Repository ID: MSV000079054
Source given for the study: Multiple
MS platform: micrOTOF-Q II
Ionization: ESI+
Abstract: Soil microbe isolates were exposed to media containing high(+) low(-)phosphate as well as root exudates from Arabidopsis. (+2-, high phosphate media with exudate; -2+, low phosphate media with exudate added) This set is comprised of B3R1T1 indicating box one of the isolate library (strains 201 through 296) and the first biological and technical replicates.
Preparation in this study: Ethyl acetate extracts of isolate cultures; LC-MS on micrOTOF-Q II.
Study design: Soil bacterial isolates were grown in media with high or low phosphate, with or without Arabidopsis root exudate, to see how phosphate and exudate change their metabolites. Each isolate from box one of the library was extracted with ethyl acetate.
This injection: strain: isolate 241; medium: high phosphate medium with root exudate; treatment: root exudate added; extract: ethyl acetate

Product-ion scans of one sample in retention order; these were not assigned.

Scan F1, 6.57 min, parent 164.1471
164.146=100  149.121=28  135.107=27  134.096=16  148.114=7  150.127=6  146.093=6  151.128=4  137.105=4

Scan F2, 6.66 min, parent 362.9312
158.962=100  226.947=24

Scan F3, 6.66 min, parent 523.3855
523.381=100  522.450=6

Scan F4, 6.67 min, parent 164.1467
164.144=100  135.105=38  134.095=20  149.118=12  148.109=12  150.127=9  120.080=3  121.096=3

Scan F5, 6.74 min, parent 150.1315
150.129=100  135.105=63  134.096=10  136.106=6  120.079=3

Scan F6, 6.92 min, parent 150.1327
135.088=100  134.080=16  136.092=15  120.066=4  122.082=3

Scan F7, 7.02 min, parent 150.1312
135.060=100  134.052=19  136.061=17  120.041=4

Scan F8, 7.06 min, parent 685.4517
683.204=100

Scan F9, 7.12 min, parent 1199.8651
537.098=100  685.057=54  538.100=32  686.057=22  539.096=9  687.059=5

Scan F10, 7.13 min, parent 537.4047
369.003=100  370.005=47

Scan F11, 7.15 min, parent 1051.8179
537.093=100  538.095=27  539.091=16  540.092=4  650.329=3  1000.433=2  686.062=2

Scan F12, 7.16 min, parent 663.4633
494.990=100  438.958=58  495.994=34  551.022=34  382.929=32  552.026=15  439.960=12  326.898=12  607.054=10  383.928=8

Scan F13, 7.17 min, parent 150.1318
135.029=100  134.022=9  136.031=6

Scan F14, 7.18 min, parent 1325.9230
607.057=100  551.027=91  663.088=87  494.992=86  664.096=54  608.060=31  552.025=31  685.063=16  496.004=14  665.097=11

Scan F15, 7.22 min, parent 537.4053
369.086=100  420.733=86  123.064=77  497.207=57

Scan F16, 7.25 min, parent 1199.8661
537.218=100  538.226=48  685.206=47  686.207=12  226.873=10  539.212=9  845.824=7  728.508=7  540.216=5  687.216=5

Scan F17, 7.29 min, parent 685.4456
685.437=100  402.840=2

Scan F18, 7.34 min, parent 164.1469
164.145=100  149.120=47  135.103=27  134.094=15  150.123=5  148.113=4

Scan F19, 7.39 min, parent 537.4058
369.203=100  158.966=89  226.945=81  495.395=64  535.502=60

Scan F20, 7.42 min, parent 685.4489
226.958=100  681.185=82

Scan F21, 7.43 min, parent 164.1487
164.145=100  149.120=32  135.102=26  134.094=17  162.110=5  136.177=4

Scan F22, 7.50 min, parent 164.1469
164.145=100  135.105=18  149.121=16  134.095=10  150.122=7  136.113=5  121.084=5  148.117=5  120.083=4

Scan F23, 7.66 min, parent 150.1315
150.130=100  135.106=63  136.108=11  134.098=10  120.084=2

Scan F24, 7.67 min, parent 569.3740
569.366=100  226.956=34  158.965=20  567.285=9  566.541=4  228.953=4

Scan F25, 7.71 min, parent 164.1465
164.144=100  149.119=31  135.107=21  134.100=10  150.129=7  148.111=6  132.072=5  162.119=4

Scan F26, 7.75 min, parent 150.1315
135.103=100  134.093=13  136.106=10  120.080=5

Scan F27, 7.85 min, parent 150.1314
150.128=100  135.104=63  134.096=11  136.110=5

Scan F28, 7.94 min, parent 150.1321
150.129=100  135.105=64  134.096=9  136.108=8

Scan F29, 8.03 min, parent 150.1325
150.128=100  135.104=63  134.096=10  136.110=5  120.081=2

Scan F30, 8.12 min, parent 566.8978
226.955=100  158.964=48  369.209=16  525.420=7  564.687=5

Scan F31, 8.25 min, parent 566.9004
565.192=100  226.858=14  158.903=6

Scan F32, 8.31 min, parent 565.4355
226.861=100  158.899=40  525.198=13  562.398=9

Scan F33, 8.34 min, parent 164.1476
149.059=100  134.041=84  135.048=71  150.058=17  137.058=10

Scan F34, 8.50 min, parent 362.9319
158.901=100  226.860=59

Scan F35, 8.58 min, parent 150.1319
135.048=100  134.039=11  136.051=11  120.033=4

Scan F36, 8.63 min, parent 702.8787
226.857=100  158.897=33  362.779=14  564.898=7  227.856=6  701.120=6  136.054=6  150.068=5  670.114=5  330.743=4

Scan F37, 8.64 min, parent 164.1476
149.057=100  135.049=71  134.038=31  148.052=14  150.068=14

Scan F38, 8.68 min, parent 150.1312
150.129=100  135.106=58  134.095=9  136.110=3  120.083=3  121.088=2

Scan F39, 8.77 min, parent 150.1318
150.128=100  135.103=76  136.108=9  134.093=6  121.089=4
